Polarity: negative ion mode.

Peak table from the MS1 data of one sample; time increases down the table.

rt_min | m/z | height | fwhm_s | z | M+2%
5.76 | 793.341 | 1.4e1 | 3 | - | -
5.77 | 808.326 | 1.7e1 | 4 | - | -
5.77 | 206.975 | 1.1e1 | 4 | - | -
5.78 | 183.013 | 1.3e1 | 9 | - | -
5.78 | 680.094 | 7.1e0 | 5 | - | -
5.78 | 764.322 | 6.1e0 | 6 | - | -
5.78 | 1013.358 | 4.1e0 | 5 | - | -
5.79 | 807.311 | 3.1e1 | 6 | - | -
5.79 | 779.311 | 2.2e1 | 6 | - | -
5.79 | 577.312 | 9.1e0 | 4 | - | -
5.82 | 145.932 | 1.5e1 | 5 | - | -
5.82 | 100.929 | 1.1e1 | 3 | - | -
5.82 | 262.867 | 1.0e1 | 5 | - | -
5.82 | 128.934 | 7.1e0 | 6 | - | -
5.83 | 959.305 | 9.1e0 | 2 | - | -
5.83 | 819.298 | 7.1e0 | 4 | - | -
5.84 | 134.898 | 6.1e0 | 5 | - | -
5.86 | 146.935 | 1.2e1 | 6 | - | -
5.86 | 1121.341 | 4.1e0 | 3 | - | -
5.88 | 117.930 | 1.7e1 | 8 | - | -
5.88 | 678.132 | 1.2e1 | 7 | - | -
5.88 | 101.941 | 6.1e0 | 5 | - | -
5.89 | 523.350 | 2.4e1 | 7 | - | -
5.90 | 102.950 | 2.9e1 | 6 | - | -
5.90 | 103.917 | 1.3e1 | 6 | - | -
5.90 | 543.170 | 1.2e1 | 6 | - | -
5.90 | 218.877 | 1.0e1 | 4 | - | -
5.91 | 162.891 | 4.1e0 | 4 | - | -
5.94 | 835.345 | 2.8e1 | 3 | - | -
5.94 | 100.931 | 1.1e1 | 4 | - | -
5.94 | 959.288 | 2.6e1 | 4 | - | -
5.94 | 173.877 | 1.2e1 | 4 | - | -
5.94 | 114.943 | 6.9e0 | 3 | - | -
5.95 | 554.058 | 1.1e1 | 5 | - | -
5.95 | 961.295 | 7.1e0 | 2 | - | -
5.96 | 183.019 | 1.2e1 | 5 | - | -
5.97 | 462.109 | 1.8e1 | 4 | - | -
5.98 | 474.096 | 4.4e1 | 4 | - | -
5.98 | 573.035 | 4.1e1 | 4 | - | -
5.98 | 518.085 | 4.0e1 | 5 | - | -
5.98 | 115.919 | 3.0e1 | 7 | - | -
5.98 | 970.230 | 2.8e1 | 4 | - | -
5.99 | 991.186 | 4.5e1 | 7 | - | -
5.99 | 691.965 | 4.3e1 | 4 | - | -
5.99 | 572.055 | 3.5e1 | 8 | - | -
5.99 | 226.879 | 2.9e1 | 7 | - | -
5.99 | 549.051 | 1.8e1 | 6 | - | -
5.99 | 134.896 | 5.4e0 | 4 | - | -
6.00 | 1485.292 | 3.8e1 | 3 | - | -
6.00 | 979.200 | 2.8e1 | 4 | - | -
6.00 | 476.435 | 1.8e1 | 5 | - | -
6.00 | 643.009 | 1.8e1 | 3 | - | -
6.00 | 532.031 | 4.8e1 | 7 | - | -
6.00 | 1022.141 | 4.5e1 | 6 | - | -
6.00 | 428.109 | 4.4e1 | 8 | - | -
6.00 | 873.267 | 3.5e1 | 4 | - | -
6.00 | 534.040 | 3.5e1 | 4 | - | -
6.00 | 152.897 | 3.4e1 | 4 | - | -
6.00 | 1012.147 | 2.5e1 | 4 | 1 | -
6.01 | 558.062 | 4.1e1 | 5 | - | -
6.01 | 544.099 | 2.9e1 | 8 | - | -
6.01 | 875.255 | 1.6e1 | 4 | - | -
6.01 | 381.560 | 1.3e1 | 5 | - | -
6.01 | 545.026 | 9.6e0 | 5 | - | -
6.02 | 558.078 | 3.7e1 | 5 | - | -
6.02 | 598.006 | 1.0e1 | 5 | - | -
6.03 | 341.107 | 3.4e1 | 7 | - | -
6.03 | 643.023 | 1.9e1 | 5 | - | -
6.03 | 562.070 | 1.0e1 | 6 | - | -
6.04 | 115.923 | 3.0e1 | 6 | - | -
6.04 | 879.199 | 1.9e1 | 4 | - | -
6.04 | 533.029 | 1.5e1 | 3 | - | -
6.04 | 354.109 | 1.2e1 | 3 | - | -
6.04 | 498.085 | 1.1e1 | 4 | - | -
6.05 | 152.900 | 2.3e1 | 3 | - | -
6.05 | 691.952 | 3.5e1 | 3 | - | -
6.05 | 1003.354 | 1.2e1 | 7 | - | -
6.06 | 371.120 | 2.8e1 | 6 | - | -
6.06 | 821.324 | 1.4e1 | 3 | - | -
6.06 | 704.977 | 6.2e0 | 3 | - | -
6.07 | 137.006 | 4.0e1 | 5 | - | -
6.07 | 586.036 | 2.0e1 | 7 | - | -
6.07 | 487.132 | 2.0e1 | 6 | - | -
6.08 | 218.871 | 8.1e0 | 3 | - | -
6.09 | 263.156 | 1.6e1 | 5 | - | -
6.09 | 102.947 | 1.5e1 | 7 | - | -
6.09 | 678.145 | 8.1e0 | 10 | - | -
6.09 | 617.288 | 7.1e0 | 4 | - | -
6.10 | 100.935 | 1.6e1 | 11 | - | -
6.10 | 114.937 | 7.1e0 | 4 | - | -
6.11 | 115.921 | 3.1e1 | 26 | - | -
6.11 | 429.171 | 1.2e1 | 3 | - | -
6.11 | 546.065 | 7.1e0 | 2 | - | -
6.12 | 448.075 | 2.9e1 | 5 | - | -
6.12 | 619.322 | 1.4e1 | 3 | - | -
6.12 | 225.112 | 1.3e1 | 8 | - | -
6.12 | 503.318 | 7.1e0 | 5 | - | -
6.13 | 146.941 | 1.6e1 | 8 | - | -
6.13 | 761.306 | 8.1e0 | 5 | - | -
6.13 | 766.388 | 7.9e0 | 4 | - | -
6.13 | 795.305 | 4.6e0 | 4 | - | -
6.13 | 136.908 | 4.1e0 | 7 | - | -
6.13 | 604.326 | 4.1e0 | 4 | - | -
6.13 | 160.892 | 3.0e0 | 3 | - | -
6.14 | 521.338 | 3.1e1 | 6 | - | -
6.14 | 673.152 | 4.1e0 | 4 | - | -
6.15 | 223.066 | 1.2e1 | 2 | - | -
6.15 | 134.895 | 6.1e0 | 6 | - | -
6.16 | 146.937 | 1.6e1 | 7 | - | -
6.16 | 561.322 | 1.6e1 | 5 | - | -
6.16 | 603.337 | 1.3e1 | 4 | - | -
6.16 | 520.327 | 1.2e1 | 4 | - | -
6.16 | 145.935 | 1.2e1 | 3 | - | -
6.18 | 478.099 | 2.3e1 | 4 | - | -
6.18 | 691.105 | 2.1e1 | 4 | - | -
6.18 | 171.102 | 8.1e0 | 4 | - | -
6.18 | 736.118 | 7.4e0 | 5 | - | -
6.18 | 272.786 | 7.1e0 | 6 | - | -
6.19 | 173.871 | 1.3e1 | 7 | - | -
6.19 | 922.485 | 3.0e0 | 4 | - | -
6.20 | 117.931 | 1.8e1 | 7 | - | -
6.20 | 563.334 | 1.2e1 | 3 | - | -
6.21 | 772.178 | 3.0e0 | 4 | - | -
6.22 | 523.348 | 1.5e1 | 5 | - | -
6.22 | 125.872 | 8.1e0 | 4 | - | -
6.23 | 521.330 | 3.1e1 | 6 | - | -
6.23 | 263.880 | 8.1e0 | 5 | - | -
6.24 | 137.009 | 3.9e1 | 16 | - | -
6.24 | 677.141 | 1.4e1 | 4 | - | -
6.25 | 805.302 | 6.5e0 | 5 | - | -
6.26 | 118.990 | 6.1e0 | 4 | - | -
6.27 | 469.193 | 6.1e0 | 5 | - | -
6.27 | 668.391 | 4.1e0 | 4 | - | -
6.27 | 563.346 | 1.3e1 | 5 | - | -
6.28 | 575.003 | 4.1e0 | 3 | - | -
6.29 | 206.978 | 1.7e1 | 5 | - | -
6.29 | 178.979 | 8.1e0 | 11 | - | -
6.29 | 162.987 | 7.1e0 | 3 | - | -
6.30 | 206.973 | 1.7e1 | 4 | - | -
6.30 | 103.917 | 1.5e1 | 7 | - | -
6.30 | 123.903 | 6.1e0 | 4 | - | -
6.31 | 691.096 | 1.4e1 | 3 | - | -
6.33 | 616.283 | 6.1e0 | 6 | - | -
6.33 | 822.329 | 6.1e0 | 4 | - | -
6.33 | 617.286 | 1.1e1 | 4 | - | -
6.34 | 547.306 | 5.1e0 | 4 | - | -
6.35 | 595.115 | 2.2e1 | 4 | - | -
6.35 | 100.933 | 1.9e1 | 20 | - | -
6.36 | 640.109 | 4.7e1 | 8 | - | -
6.36 | 179.108 | 3.3e1 | 8 | - | -
6.36 | 146.938 | 1.6e1 | 11 | - | -
6.36 | 133.011 | 9.1e0 | 5 | - | -
6.36 | 101.941 | 5.6e0 | 4 | - | -
6.36 | 135.902 | 5.1e0 | 6 | - | -
6.37 | 641.125 | 4.2e1 | 6 | - | -
6.37 | 675.264 | 1.1e1 | 10 | - | -
6.37 | 593.166 | 1.0e1 | 4 | - | -
6.38 | 135.120 | 1.0e1 | 5 | - | -
6.38 | 661.278 | 1.3e1 | 3 | - | -
6.38 | 206.976 | 1.3e1 | 5 | - | -
6.38 | 533.310 | 6.1e0 | 3 | - | -
6.38 | 437.228 | 6.1e0 | 3 | - | -
6.39 | 928.365 | 4.1e0 | 6 | - | -
6.40 | 185.037 | 2.8e1 | 7 | - | -
6.40 | 575.281 | 7.1e0 | 4 | - | -
6.40 | 165.900 | 6.1e0 | 5 | - | -
6.40 | 835.289 | 3.6e0 | 4 | - | -
6.40 | 658.220 | 3.0e0 | 4 | - | -
6.41 | 118.937 | 5.1e0 | 3 | - | -
6.41 | 113.023 | 4.1e0 | 7 | - | -
6.43 | 102.950 | 3.0e1 | 23 | - | -
6.43 | 118.995 | 6.1e0 | 8 | - | -
6.44 | 561.343 | 1.3e1 | 3 | - | -
6.44 | 174.880 | 8.1e0 | 10 | - | -
6.44 | 533.290 | 5.1e0 | 4 | - | -
6.46 | 123.900 | 4.4e0 | 6 | - | -
6.46 | 753.432 | 4.1e0 | 5 | - | -
6.47 | 134.898 | 8.5e0 | 6 | - | -
6.48 | 100.936 | 1.7e1 | 5 | - | -
6.48 | 379.791 | 4.1e0 | 4 | - | -
6.49 | 504.339 | 4.1e0 | 5 | - | -
6.49 | 852.345 | 4.1e0 | 5 | - | -
6.49 | 218.871 | 9.2e0 | 8 | - | -
6.50 | 117.931 | 1.5e1 | 12 | - | -
6.50 | 162.981 | 1.5e1 | 5 | - | -
6.51 | 478.115 | 2.0e1 | 6 | - | -
6.51 | 206.972 | 1.6e1 | 6 | - | -
6.52 | 235.926 | 6.1e0 | 5 | - | -
6.53 | 607.360 | 1.3e1 | 3 | - | -
6.53 | 144.926 | 9.1e0 | 7 | - | -
6.55 | 100.932 | 1.3e1 | 7 | - | -
6.55 | 190.920 | 1.1e1 | 4 | - | -
6.56 | 137.009 | 3.3e1 | 7 | - | -
6.56 | 173.873 | 1.5e1 | 15 | - | -
6.56 | 125.876 | 1.0e1 | 6 | - | -
6.56 | 134.987 | 1.0e1 | 8 | - | -
6.56 | 262.856 | 1.0e1 | 4 | - | -
6.56 | 170.879 | 4.1e0 | 4 | - | -
6.57 | 603.348 | 2.7e1 | 4 | - | -
6.57 | 543.316 | 1.8e1 | 2 | - | -
6.58 | 114.934 | 8.1e0 | 6 | - | -
6.58 | 112.988 | 7.1e0 | 4 | - | -
6.58 | 118.928 | 7.1e0 | 6 | - | -
6.58 | 199.861 | 6.1e0 | 6 | - | -
6.59 | 190.928 | 1.1e1 | 8 | - | -
6.59 | 160.896 | 5.1e0 | 4 | - | -
6.60 | 135.904 | 8.1e0 | 5 | - | -
6.61 | 218.871 | 1.1e1 | 4 | - | -
6.62 | 146.937 | 2.0e1 | 6 | - | -
6.62 | 125.874 | 1.6e1 | 6 | - | -
6.62 | 659.277 | 6.1e0 | 4 | - | -
6.62 | 162.891 | 5.1e0 | 3 | - | -
6.63 | 145.930 | 1.5e1 | 6 | - | -
6.63 | 225.113 | 9.1e0 | 3 | - | -
6.65 | 563.348 | 7.7e0 | 6 | - | -
6.65 | 190.875 | 6.1e0 | 4 | - | -
6.65 | 127.869 | 7.1e0 | 10 | - | -
6.66 | 103.922 | 1.7e1 | 7 | - | -
6.66 | 114.938 | 1.0e1 | 9 | - | -
6.66 | 545.339 | 1.0e1 | 4 | - | -
6.66 | 134.891 | 8.1e0 | 4 | - | -
6.67 | 603.349 | 3.2e1 | 6 | - | -
6.67 | 490.122 | 2.3e1 | 5 | - | -
6.67 | 709.387 | 9.1e0 | 5 | - | -
6.68 | 118.994 | 9.1e0 | 4 | - | -
6.68 | 607.165 | 8.1e0 | 4 | - | -
6.69 | 476.114 | 9.1e0 | 5 | - | -
6.70 | 206.980 | 1.9e1 | 2 | - | -
6.70 | 162.981 | 1.6e1 | 5 | - | -
6.70 | 117.926 | 1.3e1 | 7 | - | -
6.71 | 173.871 | 1.4e1 | 8 | - | -
6.71 | 183.014 | 1.3e1 | 7 | - | -
6.72 | 492.109 | 1.7e1 | 5 | - | -
6.72 | 535.066 | 1.6e1 | 3 | - | -
6.73 | 534.058 | 1.3e1 | 5 | - | -
6.73 | 745.246 | 7.6e0 | 3 | - | -
6.74 | 103.916 | 1.3e1 | 6 | - | -
6.74 | 827.266 | 6.1e0 | 3 | - | -
6.74 | 118.931 | 5.1e0 | 6 | - | -
6.75 | 115.921 | 2.9e1 | 8 | - | -
6.75 | 112.986 | 6.1e0 | 4 | - | -
6.76 | 535.081 | 1.5e1 | 7 | - | -
6.76 | 206.970 | 1.2e1 | 4 | - | -
6.76 | 146.937 | 1.7e1 | 5 | - | -
6.76 | 606.373 | 5.1e0 | 4 | - | -
6.76 | 162.837 | 4.1e0 | 3 | - | -
6.77 | 137.007 | 3.4e1 | 5 | - | -
6.77 | 507.102 | 1.2e1 | 6 | - | -
6.77 | 262.864 | 9.1e0 | 4 | - | -
6.79 | 190.925 | 6.1e0 | 4 | - | -
6.80 | 446.127 | 1.1e1 | 4 | - | -
6.82 | 134.892 | 8.1e0 | 5 | - | -
6.84 | 137.011 | 3.0e1 | 3 | - | -
6.84 | 183.018 | 1.4e1 | 4 | - | -
6.84 | 136.907 | 7.7e0 | 4 | - | -
6.85 | 123.900 | 6.4e0 | 3 | - | -
6.87 | 174.879 | 1.5e1 | 5 | - | -
6.87 | 446.124 | 7.1e0 | 5 | - | -
6.88 | 480.261 | 1.8e1 | 5 | - | -
6.89 | 103.922 | 1.6e1 | 14 | - | -
6.89 | 187.853 | 6.1e0 | 5 | - | -
6.90 | 190.859 | 4.1e0 | 5 | - | -
6.90 | 162.845 | 3.1e0 | 4 | - | -
6.91 | 206.972 | 1.8e1 | 7 | - | -
6.91 | 118.990 | 9.1e0 | 7 | - | -
6.91 | 134.989 | 9.1e0 | 9 | - | -
6.91 | 215.862 | 6.1e0 | 4 | - | -
6.93 | 479.247 | 3.7e1 | 6 | - | -
6.93 | 178.980 | 1.3e1 | 5 | - | -
6.93 | 135.906 | 8.1e0 | 2 | - | -
6.93 | 134.898 | 7.1e0 | 4 | - | -
6.93 | 123.907 | 5.1e0 | 4 | - | -
6.94 | 856.409 | 3.0e0 | 5 | - | -
6.95 | 100.934 | 2.0e1 | 20 | - | -
6.95 | 127.872 | 7.4e0 | 9 | - | -
6.95 | 114.933 | 6.2e0 | 5 | - | -
6.96 | 137.009 | 3.7e1 | 37 | - | -
6.96 | 605.366 | 5.1e0 | 4 | - | -
6.97 | 101.941 | 9.1e0 | 6 | - | -
6.97 | 444.134 | 7.1e0 | 2 | - | -
6.98 | 174.882 | 1.4e1 | 4 | - | -
6.98 | 490.070 | 9.1e0 | 6 | - | -
6.99 | 102.948 | 2.9e1 | 17 | - | -
7.01 | 100.932 | 2.0e1 | 5 | - | -
7.01 | 543.334 | 6.1e0 | 3 | - | -
7.02 | 206.976 | 1.7e1 | 9 | - | -
7.02 | 218.872 | 1.3e1 | 5 | - | -
7.02 | 134.987 | 1.0e1 | 12 | - | -
7.04 | 125.871 | 1.3e1 | 11 | - | -
7.04 | 469.785 | 7.1e0 | 4 | - | -
7.06 | 115.919 | 3.6e1 | 10 | - | -
7.06 | 263.168 | 3.1e1 | 5 | - | -
7.06 | 174.877 | 1.4e1 | 7 | - | -
7.06 | 172.863 | 1.2e1 | 4 | - | -
7.07 | 178.977 | 1.4e1 | 4 | - | -
7.08 | 100.935 | 2.1e1 | 4 | - | -
7.08 | 129.873 | 6.1e0 | 5 | - | -
7.08 | 217.869 | 5.1e0 | 3 | - | -
7.10 | 587.354 | 4.1e0 | 5 | - | -
7.11 | 173.868 | 1.2e1 | 4 | - | -
7.12 | 253.090 | 1.8e1 | 3 | - | -
7.12 | 114.945 | 6.9e0 | 4 | - | -
7.13 | 127.875 | 9.1e0 | 6 | - | -
7.13 | 163.881 | 3.0e0 | 3 | - | -
7.13 | 161.136 | 3.0e0 | 4 | - | -
7.14 | 115.922 | 3.2e1 | 26 | - | -
7.14 | 499.268 | 1.5e1 | 8 | - | -
7.14 | 988.356 | 5.1e0 | 4 | - | -
7.16 | 135.904 | 1.0e1 | 7 | - | -
7.18 | 753.364 | 4.1e0 | 4 | - | -
7.21 | 174.877 | 1.1e1 | 4 | - | -
7.21 | 598.183 | 1.1e1 | 4 | - | -
7.22 | 103.920 | 1.5e1 | 14 | - | -
7.23 | 100.934 | 2.2e1 | 8 | - | -
7.23 | 206.975 | 2.0e1 | 3 | - | -
7.25 | 115.923 | 3.3e1 | 5 | - | -
7.26 | 159.864 | 4.1e0 | 3 | - | -
7.26 | 114.934 | 1.0e1 | 3 | - | -
7.26 | 118.992 | 9.1e0 | 7 | - | -
7.26 | 135.898 | 9.1e0 | 7 | - | -
7.26 | 112.987 | 8.1e0 | 14 | - | -
7.27 | 613.273 | 1.4e1 | 5 | - | -
7.28 | 707.353 | 3.1e1 | 3 | - | -
7.28 | 174.875 | 1.7e1 | 3 | - | -
7.29 | 492.111 | 6.1e0 | 4 | - | -
7.29 | 723.377 | 4.1e0 | 3 | - | -
7.30 | 183.016 | 1.5e1 | 6 | - | -
7.31 | 127.872 | 1.5e1 | 8 | - | -
7.31 | 708.344 | 1.5e1 | 4 | - | -
7.31 | 144.923 | 1.1e1 | 8 | - | -
7.33 | 134.895 | 1.4e1 | 4 | - | -
7.33 | 112.987 | 8.1e0 | 14 | - | -
7.34 | 853.416 | 9.1e0 | 6 | - | -
7.35 | 127.866 | 9.1e0 | 4 | - | -
7.35 | 101.941 | 7.7e0 | 5 | - | -
7.36 | 476.100 | 1.9e1 | 12 | - | -
7.37 | 162.986 | 1.3e1 | 5 | - | -
7.37 | 102.949 | 3.4e1 | 73 | - | -
7.37 | 125.873 | 2.1e1 | 3 | - | -
7.37 | 134.988 | 1.1e1 | 4 | - | -
7.37 | 178.978 | 1.1e1 | 7 | - | -
7.37 | 127.943 | 5.1e0 | 4 | - | -
7.38 | 100.936 | 2.1e1 | 7 | - | -
7.38 | 1014.442 | 8.4e0 | 6 | - | -
7.38 | 709.360 | 4.1e0 | 4 | - | -
7.40 | 118.993 | 8.1e0 | 3 | - | -
7.41 | 1032.453 | 2.1e1 | 3 | - | -
7.41 | 1033.480 | 1.5e1 | 9 | - | -
7.41 | 206.976 | 1.4e1 | 4 | - | -
7.42 | 114.933 | 9.1e0 | 3 | - | -
7.44 | 103.922 | 1.9e1 | 5 | - | -
7.44 | 173.869 | 1.2e1 | 3 | - | -
7.45 | 100.933 | 1.8e1 | 5 | - | -
7.47 | 707.337 | 2.2e1 | 3 | - | -
7.48 | 147.903 | 6.1e0 | 5 | - | -
7.49 | 125.880 | 2.0e1 | 5 | - | -
7.49 | 114.940 | 1.4e1 | 4 | - | -
7.50 | 235.924 | 8.1e0 | 5 | - | -
7.51 | 103.919 | 1.9e1 | 4 | - | -
7.51 | 705.335 | 1.4e1 | 5 | 1 | -
7.51 | 291.188 | 1.0e1 | 4 | - | -
7.51 | 146.945 | 1.0e1 | 5 | - | -
7.51 | 162.843 | 5.1e0 | 6 | - | -
7.52 | 100.932 | 2.2e1 | 4 | - | -
7.52 | 146.938 | 1.9e1 | 11 | - | -
7.52 | 162.979 | 1.9e1 | 4 | - | -
7.52 | 206.972 | 1.8e1 | 6 | - | -
7.52 | 145.929 | 1.4e1 | 10 | - | -
7.53 | 207.839 | 7.1e0 | 3 | - | -
7.53 | 112.986 | 6.1e0 | 9 | - | -
7.53 | 724.340 | 6.1e0 | 4 | - | -
7.54 | 114.934 | 1.6e1 | 2 | - | -
7.55 | 429.804 | 4.1e0 | 6 | - | -
7.56 | 190.923 | 1.1e1 | 4 | - | -
7.56 | 118.991 | 9.1e0 | 3 | - | -
7.56 | 136.908 | 5.1e0 | 4 | - | -
7.56 | 175.871 | 4.8e0 | 4 | - | -
7.57 | 137.011 | 3.3e1 | 8 | - | -
7.57 | 128.926 | 9.1e0 | 2 | - | -
7.59 | 735.346 | 2.9e1 | 4 | - | -
7.59 | 206.978 | 1.5e1 | 3 | - | -
7.59 | 125.932 | 9.1e0 | 4 | - | -
7.59 | 100.933 | 2.3e1 | 11 | - | -
7.60 | 152.911 | 4.1e0 | 5 | - | -
7.61 | 117.927 | 2.4e1 | 6 | - | -
7.61 | 174.882 | 1.3e1 | 6 | - | -
7.63 | 125.926 | 1.1e1 | 4 | - | -
7.63 | 492.109 | 7.1e0 | 2 | - | -
7.63 | 104.933 | 4.1e0 | 5 | - | -
7.64 | 705.357 | 1.2e1 | 5 | - | -
7.64 | 577.078 | 9.1e0 | 3 | - | -
7.65 | 707.307 | 5.1e0 | 4 | - | -
7.67 | 101.938 | 1.3e1 | 4 | - | -
7.67 | 127.874 | 1.3e1 | 2 | - | -
7.67 | 188.861 | 6.9e0 | 6 | - | -
7.68 | 162.981 | 1.3e1 | 7 | - | -
7.68 | 134.895 | 8.1e0 | 4 | - | -
7.69 | 723.344 | 1.5e1 | 5 | - | -
7.69 | 183.018 | 1.3e1 | 7 | - | -
7.69 | 727.340 | 5.1e0 | 5 | - | -
